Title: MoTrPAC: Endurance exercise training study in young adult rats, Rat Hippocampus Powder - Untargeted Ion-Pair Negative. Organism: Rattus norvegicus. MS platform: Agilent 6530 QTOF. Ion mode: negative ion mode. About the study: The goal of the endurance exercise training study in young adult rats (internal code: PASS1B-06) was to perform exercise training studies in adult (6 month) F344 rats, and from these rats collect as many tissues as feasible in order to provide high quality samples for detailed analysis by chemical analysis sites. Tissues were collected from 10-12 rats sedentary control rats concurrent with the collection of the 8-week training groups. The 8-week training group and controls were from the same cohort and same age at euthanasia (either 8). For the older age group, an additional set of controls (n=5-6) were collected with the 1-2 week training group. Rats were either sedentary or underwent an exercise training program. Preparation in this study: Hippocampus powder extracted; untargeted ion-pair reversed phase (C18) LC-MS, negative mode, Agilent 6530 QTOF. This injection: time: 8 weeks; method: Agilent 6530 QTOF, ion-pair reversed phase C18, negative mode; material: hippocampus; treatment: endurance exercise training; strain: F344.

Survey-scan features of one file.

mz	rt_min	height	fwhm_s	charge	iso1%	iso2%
1176.162	6.85	1.3e3	5	-	-	-
128.036	6.85	1.2e3	9	-	-	-
410.061	6.85	1.2e3	15	-	-	-
1101.123	6.85	1.1e3	5	-	-	-
350.040	6.85	1.0e3	14	-	-	-
986.037	6.87	3.7e3	8	-	-	-
982.021	6.87	2.8e3	9	-	-	-
1093.101	6.87	1.0e3	6	-	-	-
998.146	6.89	3.7e3	7	1	58	59
749.087	6.89	3.5e3	10	-	-	-
755.103	6.89	3.5e3	10	1	39	-
986.189	6.89	3.3e3	6	1	50	-
1037.197	6.89	2.7e3	7	1	58	-
476.075	6.89	2.7e3	12	-	-	-
1114.236	6.89	2.5e3	6	-	-	-
1040.200	6.89	2.0e3	7	-	-	-
300.049	6.89	1.7e3	24	-	-	-
1170.779	6.89	1.6e3	5	-	-	-
666.076	6.89	1.4e3	8	-	-	-
508.101	6.89	1.2e3	7	-	-	-
827.122	6.89	9.8e2	7	-	-	-
942.224	6.90	4.3e3	6	-	-	-
426.036	6.90	4.0e3	13	1	21	-
612.065	6.90	3.9e3	9	-	-	-
628.030	6.90	2.5e3	6	-	-	-
129.020	6.90	1.9e3	5	-	-	-
667.081	6.90	1.6e3	7	-	-	-
1190.157	6.90	1.6e3	4	-	-	-
495.083	6.90	1.5e3	6	-	-	-
1135.125	6.90	1.5e3	9	-	-	-
1056.167	6.90	1.4e3	6	-	-	-
1171.169	6.90	1.4e3	10	-	-	-
667.133	6.90	1.1e3	7	-	-	-
486.048	6.90	1.1e3	12	-	-	-
861.081	6.90	1.0e3	10	-	-	-
739.040	6.90	9.6e2	7	-	-	-
1198.137	6.90	9.6e2	7	-	-	-
730.112	6.92	3.5e3	11	1	28	-
1098.181	6.92	2.9e3	5	-	-	-
957.096	6.92	2.7e3	6	-	-	-
747.134	6.92	2.6e3	8	-	-	-
746.040	6.92	2.4e3	9	-	-	-
963.111	6.92	2.4e3	7	-	-	-
1092.167	6.92	2.2e3	6	-	-	-
936.199	6.92	2.2e3	9	-	-	-
806.059	6.92	2.1e3	7	1	53	-
935.113	6.92	1.9e3	7	-	-	-
875.085	6.92	1.6e3	7	-	-	-
1059.174	6.92	1.4e3	11	-	-	-
1114.148	6.92	1.4e3	7	-	-	-
1037.083	6.92	1.4e3	9	-	-	-
1055.071	6.92	1.4e3	7	-	-	-
1070.178	6.92	1.3e3	5	-	-	-
1129.116	6.92	1.1e3	6	1	70	-
1134.124	6.92	1.1e3	10	-	-	-
1097.116	6.92	9.7e2	6	-	-	-
867.091	6.94	3.6e3	12	-	-	-
785.083	6.94	2.3e3	8	-	-	-
621.149	6.94	2.2e3	8	-	-	-
791.099	6.94	2.0e3	9	-	-	-
1075.108	6.94	1.6e3	7	-	-	-
732.023	6.94	1.5e3	10	-	-	-
859.982	6.94	1.4e3	8	-	-	-
889.076	6.94	1.4e3	10	-	-	-
1031.050	6.94	1.3e3	10	-	-	-
940.028	6.94	1.2e3	7	1	67	-
695.087	6.94	1.1e3	6	-	-	-
1113.052	6.94	1.1e3	10	-	-	-
473.990	6.94	1.1e3	8	-	-	-
919.058	6.94	1.1e3	7	-	-	-
750.087	6.94	1.1e3	9	-	-	-
1053.120	6.94	9.8e2	7	-	-	-
1031.990	6.95	3.8e3	9	1	30	-
568.010	6.95	3.8e3	8	-	-	-
897.075	6.95	3.4e3	6	1	31	-
1015.091	6.95	2.4e3	6	1	54	-
629.115	6.95	2.3e3	7	-	-	-
903.094	6.95	2.2e3	8	-	-	-
288.121	6.95	2.0e3	8	-	-	-
680.002	6.95	1.9e3	10	-	-	-
617.184	6.95	1.9e3	6	-	-	-
753.181	6.95	1.7e3	12	-	-	-
1001.068	6.95	1.6e3	10	-	-	-
1091.074	6.95	1.6e3	8	-	-	-
416.973	6.95	1.5e3	9	-	-	-
979.082	6.95	1.4e3	6	-	-	-
1007.969	6.95	1.3e3	5	-	-	-
937.035	6.95	1.3e3	6	-	-	-
314.065	6.95	1.2e3	5	-	-	-
995.051	6.95	1.2e3	7	-	-	-
803.054	6.95	1.2e3	8	-	-	-
282.999	6.95	1.0e3	11	-	-	-
686.020	6.97	4.2e3	7	-	-	-
634.047	6.97	3.1e3	9	-	-	-
552.044	6.97	2.9e3	9	-	-	-
448.112	6.97	2.7e3	8	-	-	-
672.003	6.97	2.3e3	8	-	-	-
596.901	6.97	1.9e3	4	-	-	-
304.982	6.97	1.8e3	6	-	-	-
701.984	6.97	1.7e3	7	-	-	-
356.952	6.97	1.5e3	5	-	-	-
1017.033	6.97	1.4e3	7	-	-	-
762.008	6.97	1.4e3	10	-	-	-
799.962	6.97	1.4e3	6	-	-	-
1143.046	6.97	1.3e3	8	-	-	-
883.059	6.97	1.3e3	12	-	-	-
873.999	6.97	1.2e3	8	-	-	-
665.983	6.97	1.1e3	9	-	-	-
1069.086	6.97	9.9e2	7	-	-	-
1067.909	6.97	9.9e2	5	-	-	-
512.913	6.97	9.5e2	13	-	-	-
446.098	6.99	3.9e3	9	-	-	-
462.034	6.99	3.6e3	13	1	33	-
110.986	6.99	2.5e3	18	-	-	-
589.992	6.99	2.1e3	12	-	-	-
244.960	6.99	2.0e3	9	-	-	-
947.949	6.99	1.7e3	6	-	-	-
560.010	6.99	1.5e3	12	-	-	-
813.974	6.99	1.3e3	7	-	-	-
933.937	6.99	1.3e3	8	-	-	-
378.934	6.99	1.2e3	12	-	-	-
550.948	6.99	1.2e3	11	-	-	-
618.886	6.99	1.1e3	4	-	-	-
783.997	6.99	1.0e3	6	-	-	-
1129.026	6.99	9.7e2	7	-	-	-
887.142	6.99	9.6e2	4	-	-	-
993.956	6.99	9.4e2	7	-	-	-
999.968	6.99	9.4e2	7	-	-	-
553.993	6.99	9.1e2	8	-	-	-
558.078	7.00	3.5e3	6	1	21	-
456.017	7.00	2.5e3	11	-	-	-
819.998	7.00	1.9e3	9	-	-	-
490.928	7.00	1.7e3	9	-	-	-
768.021	7.00	1.7e3	6	-	-	-
805.980	7.00	1.6e3	9	-	-	-
178.885	7.00	1.6e3	23	-	-	-
835.956	7.00	1.5e3	5	-	-	-
222.978	7.00	1.4e3	11	-	-	-
880.017	7.00	1.4e3	7	-	-	-
752.092	7.00	1.3e3	9	-	-	-
544.939	7.00	1.2e3	6	-	-	-
865.159	7.00	1.1e3	9	-	-	-
135.030	7.00	1.1e3	25	-	-	-
624.907	7.00	1.0e3	7	-	-	-
207.015	7.00	1.0e3	11	-	-	-
229.012	7.02	3.6e3	15	-	-	-
1051.948	7.02	1.8e3	58	1	43	-
708.005	7.02	1.6e3	10	-	-	-
341.005	7.02	1.5e3	9	-	-	-
723.970	7.02	1.2e3	7	-	-	-
938.021	7.02	1.1e3	6	-	-	-
917.973	7.02	1.1e3	7	-	-	-
957.969	7.02	1.1e3	7	-	-	-
684.923	7.02	1.0e3	8	-	-	-
1151.002	7.02	9.4e2	7	-	-	-
350.107	7.02	9.0e2	6	-	-	-
1023.053	7.02	9.0e2	7	-	-	-
96.970	7.04	2.1e3	13	-	-	-
178.884	7.04	2.1e3	11	-	-	-
692.052	7.04	1.8e3	6	-	-	-
474.979	7.04	1.5e3	6	-	-	-
596.011	7.04	1.5e3	12	-	-	-
1037.930	7.04	1.4e3	12	-	-	-
611.144	7.04	1.3e3	20	-	-	-
670.070	7.04	1.1e3	4	-	-	-
459.031	7.04	9.0e2	12	-	-	-
550.110	7.05	1.7e3	5	-	-	-
630.937	7.05	9.0e2	7	-	-	-
210.911	7.07	3.2e3	12	-	-	-
506.891	7.07	1.1e3	10	-	-	-
362.989	7.08	1.4e3	11	-	-	-
496.960	7.08	1.0e3	10	-	-	-
372.960	7.10	1.1e3	8	-	-	-
672.258	7.12	9.1e2	8	-	-	-
914.102	7.13	2.8e3	6	1	50	-
930.055	7.13	1.8e3	8	-	-	-
347.103	7.13	1.3e3	6	-	-	-
1028.031	7.13	1.1e3	5	-	-	-
243.028	7.13	1.0e3	10	-	-	-
146.048	7.13	1.0e3	5	-	-	-
132.923	7.13	8.9e2	8	-	-	-
906.136	7.15	3.5e3	8	1	42	-
894.051	7.15	2.6e3	9	-	-	-
1010.210	7.15	2.2e3	4	1	40	-
985.140	7.15	1.6e3	5	-	-	-
468.130	7.15	1.4e3	10	-	-	-
1086.136	7.15	1.3e3	15	1	56	-
832.098	7.15	1.3e3	10	-	-	-
902.091	7.15	1.0e3	10	-	-	-
842.077	7.15	9.7e2	5	-	-	-
969.186	7.17	3.3e3	9	-	-	-
328.938	7.17	2.4e3	11	-	-	-
1006.151	7.17	2.2e3	8	-	-	-
818.059	7.17	2.1e3	10	-	-	-
612.071	7.17	1.9e3	8	-	-	-
652.049	7.17	1.8e3	8	-	-	-
908.074	7.17	1.5e3	8	-	-	-
812.041	7.17	1.4e3	10	1	39	-
1071.629	7.17	1.0e3	7	1	70	-
1131.613	7.17	9.5e2	7	2	84	-
686.157	7.17	9.3e2	15	-	-	-
1138.620	7.17	9.3e2	6	-	-	-
576.031	7.18	3.8e3	9	1	25	49
982.153	7.18	2.6e3	7	-	-	-
601.079	7.18	2.5e3	8	-	-	-
1064.629	7.18	2.1e3	8	2	81	-
408.010	7.18	1.3e3	7	-	-	-
655.994	7.18	1.2e3	11	-	-	-
864.126	7.18	1.1e3	6	-	-	-
1061.614	7.18	1.1e3	6	-	-	-
797.078	7.20	3.7e3	10	1	29	-
1012.632	7.20	3.1e3	7	2	63	-
809.157	7.20	1.7e3	9	-	-	-
638.024	7.22	4.0e3	12	-	-	-
700.076	7.22	2.1e3	9	1	33	-
59.015	7.22	1.7e3	26	-	-	-
859.137	7.22	1.2e3	6	-	-	-
965.602	7.22	9.9e2	10	-	-	-
1015.637	7.23	3.2e3	9	2	76	-
820.092	7.23	2.2e3	9	-	-	-
954.613	7.23	1.9e3	9	2	94	-
804.041	7.23	1.4e3	14	-	-	-
856.101	7.23	1.4e3	13	-	-	-
603.049	7.23	1.3e3	14	-	-	-
699.082	7.23	1.2e3	11	-	-	-
1013.635	7.23	1.2e3	7	-	-	-
289.033	7.23	1.0e3	6	-	-	-
1023.623	7.23	1.0e3	8	-	-	-
730.088	7.23	9.7e2	17	-	-	-
196.029	7.25	2.9e3	7	-	-	-
952.139	7.25	2.8e3	8	1	41	-
802.026	7.25	1.7e3	11	-	-	-
543.060	7.25	1.5e3	9	-	-	-
826.107	7.25	1.4e3	10	-	-	-
798.029	7.25	1.2e3	6	-	-	-
1083.116	7.25	9.5e2	8	-	-	-
508.110	7.27	1.8e3	8	-	-	-
974.119	7.27	1.1e3	10	-	-	-
322.045	7.28	4.1e3	10	-	-	-
726.041	7.28	2.0e3	17	-	-	-
823.627	7.28	1.4e3	7	2	62	-
766.086	7.28	1.1e3	12	-	-	-
957.968	7.28	1.1e3	17	-	-	-
404.047	7.28	1.0e3	9	-	-	-
119.948	7.28	9.9e2	7	-	-	-
831.134	7.28	9.5e2	13	-	-	-
346.298	7.28	9.5e2	8	-	-	-
829.079	7.28	9.1e2	5	-	-	-
1141.104	7.28	8.9e2	11	-	-	-
358.948	7.30	2.3e3	9	-	-	-
1023.102	7.30	2.2e3	4	-	-	-
1105.107	7.30	2.0e3	9	1	50	-
1042.085	7.30	1.4e3	10	-	-	-
508.030	7.30	1.2e3	10	-	-	-
1078.086	7.30	1.1e3	8	-	-	-
645.096	7.32	4.2e3	6	1	31	-
604.055	7.32	3.6e3	8	1	23	-
1064.068	7.32	2.2e3	9	-	-	-
1029.114	7.32	2.2e3	9	1	53	-
1127.092	7.32	1.9e3	9	-	-	-
960.080	7.32	1.6e3	9	-	-	-
667.078	7.32	1.3e3	6	-	-	-
502.016	7.32	1.3e3	10	-	-	-
420.018	7.32	1.2e3	10	-	-	-
1041.065	7.32	9.6e2	8	-	-	-
863.104	7.32	9.3e2	10	-	-	-
445.009	7.32	9.3e2	8	-	-	-
1121.080	7.32	9.2e2	5	-	-	-
966.094	7.33	2.4e3	7	-	-	-
905.121	7.33	1.1e3	4	-	-	-
864.090	7.33	1.0e3	4	-	-	-
1184.025	7.33	9.5e2	9	-	-	-
602.998	7.35	9.8e2	10	-	-	-
563.028	7.37	1.1e3	5	-	-	-
145.015	7.37	1.1e3	8	-	-	-
116.929	7.40	3.6e3	14	-	-	-
422.998	7.40	1.3e3	11	-	-	-
520.996	7.40	1.2e3	11	-	-	-
426.029	7.40	1.1e3	10	-	-	-
580.985	7.40	1.1e3	8	-	-	-
527.009	7.40	1.1e3	8	-	-	-
505.000	7.42	1.7e3	10	-	-	-
700.116	7.42	1.7e3	6	1	53	-
498.982	7.42	1.2e3	11	-	-	-
217.004	7.42	1.2e3	8	-	-	-
282.959	7.42	9.8e2	7	-	-	-
722.101	7.42	9.0e2	4	-	-	-
680.958	7.43	9.2e2	8	-	-	-
578.992	7.45	1.0e3	7	-	-	-
498.989	7.45	1.0e3	9	-	-	-
552.064	7.47	1.7e3	11	-	-	-
534.972	7.47	1.2e3	7	-	-	-
574.044	7.47	1.2e3	6	-	-	-
622.980	7.47	1.0e3	10	-	-	-
103.004	7.48	3.5e3	6	-	-	-
600.975	7.48	1.7e3	9	-	-	-
914.103	7.48	1.6e3	7	1	37	-
502.984	7.48	1.5e3	10	-	-	-
637.012	7.48	1.2e3	7	-	-	-
601.105	7.48	1.1e3	6	-	-	-
458.988	7.48	1.0e3	7	-	-	-
826.047	7.48	9.6e2	4	-	-	-
1024.005	7.50	3.2e3	6	1	40	-
459.031	7.50	2.9e3	7	-	-	-
733.006	7.50	1.5e3	6	-	-	-
474.973	7.50	1.4e3	6	-	-	-
985.011	7.50	9.1e2	5	-	-	-
625.160	7.52	1.1e3	9	-	-	-
763.020	7.52	8.9e2	17	-	-	-
229.012	7.53	3.1e3	9	-	-	-
580.128	7.53	2.1e3	7	-	-	-
281.082	7.53	2.0e3	8	-	-	-
602.109	7.53	1.6e3	6	-	-	-
484.083	7.53	1.2e3	12	-	-	-
476.102	7.53	1.1e3	8	-	-	-
550.112	7.55	1.5e3	6	-	-	-
584.989	7.55	1.3e3	8	-	-	-
490.990	7.55	1.2e3	6	-	-	-
741.040	7.55	9.7e2	8	-	-	-
616.977	7.55	9.2e2	13	-	-	-
350.110	7.57	1.9e3	9	-	-	-
496.999	7.57	1.3e3	7	-	-	-
511.022	7.58	2.1e3	14	-	-	-
214.181	7.60	1.5e3	14	-	-	-
793.035	7.60	1.1e3	7	-	-	-
498.983	7.60	1.0e3	5	-	-	-
524.977	7.60	9.1e2	6	-	-	-
187.981	7.62	2.4e3	13	-	-	-
221.030	7.62	1.5e3	9	-	-	-
587.002	7.62	1.4e3	23	-	-	-
346.296	7.62	1.3e3	10	-	-	-
473.030	7.62	1.2e3	8	-	-	-
463.012	7.63	1.4e3	14	-	-	-
572.988	7.63	1.0e3	12	-	-	-
116.929	7.65	3.6e3	15	-	-	-
982.017	7.65	1.7e3	37	-	-	-
132.924	7.67	1.8e3	12	-	-	-
580.986	7.67	1.5e3	6	-	-	-
119.948	7.67	1.3e3	8	-	-	-
497.003	7.67	1.3e3	8	-	-	-
622.119	7.67	1.3e3	6	-	-	-
652.082	7.67	1.3e3	10	-	-	-
577.016	7.67	1.1e3	14	-	-	-
503.041	7.67	1.0e3	7	-	-	-
469.029	7.67	9.0e2	10	-	-	-
630.099	7.68	2.5e3	5	-	-	-
303.033	7.68	2.4e3	7	-	-	-
498.053	7.68	2.4e3	7	-	-	-
779.185	7.68	2.3e3	4	-	-	-
476.067	7.68	2.2e3	6	-	-	-
580.052	7.68	2.0e3	6	-	-	-
555.033	7.68	1.6e3	7	-	-	-
463.076	7.68	1.3e3	12	-	-	-
748.083	7.68	1.3e3	5	-	-	-
1052.946	7.68	1.2e3	14	-	-	-
538.995	7.68	1.2e3	10	-	-	-
522.959	7.68	9.7e2	11	-	-	-
533.004	7.68	9.3e2	9	-	-	-
608.117	7.70	4.3e3	5	-	-	-
682.136	7.70	4.1e3	6	-	-	-
400.079	7.70	4.0e3	7	-	-	-
482.082	7.70	3.2e3	6	-	-	-
478.024	7.70	2.4e3	4	1	27	-
726.103	7.70	2.0e3	4	-	-	-
564.084	7.70	1.6e3	4	-	-	-
422.997	7.70	1.4e3	14	-	-	-
511.226	7.70	1.2e3	7	-	-	-
651.035	7.70	1.2e3	5	-	-	-
780.061	7.70	1.1e3	7	-	-	-
609.011	7.70	1.1e3	9	-	-	-
622.989	7.70	1.1e3	5	-	-	-
676.072	7.70	9.8e2	10	-	-	-
802.048	7.70	9.6e2	6	-	-	-
456.994	7.70	9.3e2	9	-	-	-
607.024	7.72	3.5e3	7	-	-	-
489.038	7.72	2.9e3	8	-	-	-
61.989	7.72	2.6e3	25	-	-	-
473.146	7.72	2.2e3	8	-	-	-
520.996	7.72	2.0e3	9	-	-	-
986.131	7.72	1.9e3	10	1	44	-
920.136	7.72	1.7e3	6	1	44	-
964.097	7.72	1.5e3	7	-	-	-
867.058	7.72	1.4e3	8	-	-	-
358.948	7.72	1.3e3	9	-	-	-
1040.037	7.72	1.2e3	40	1	42	-
698.051	7.72	1.0e3	8	-	-	-
934.092	7.72	9.4e2	7	-	-	-
541.035	7.73	2.9e3	9	-	-	-
563.059	7.73	2.5e3	5	-	-	-
682.090	7.73	2.4e3	10	1	29	-
438.995	7.73	2.2e3	8	-	-	-
942.117	7.73	2.0e3	6	-	-	-
563.010	7.73	2.0e3	7	-	-	-
603.001	7.73	1.8e3	11	-	-	-
889.040	7.73	1.7e3	6	-	-	-
496.194	7.73	1.2e3	12	-	-	-
793.023	7.73	1.2e3	7	-	-	-
964.147	7.73	1.1e3	7	-	-	-
845.069	7.73	1.0e3	6	-	-	-
678.117	7.73	9.4e2	7	-	-	-
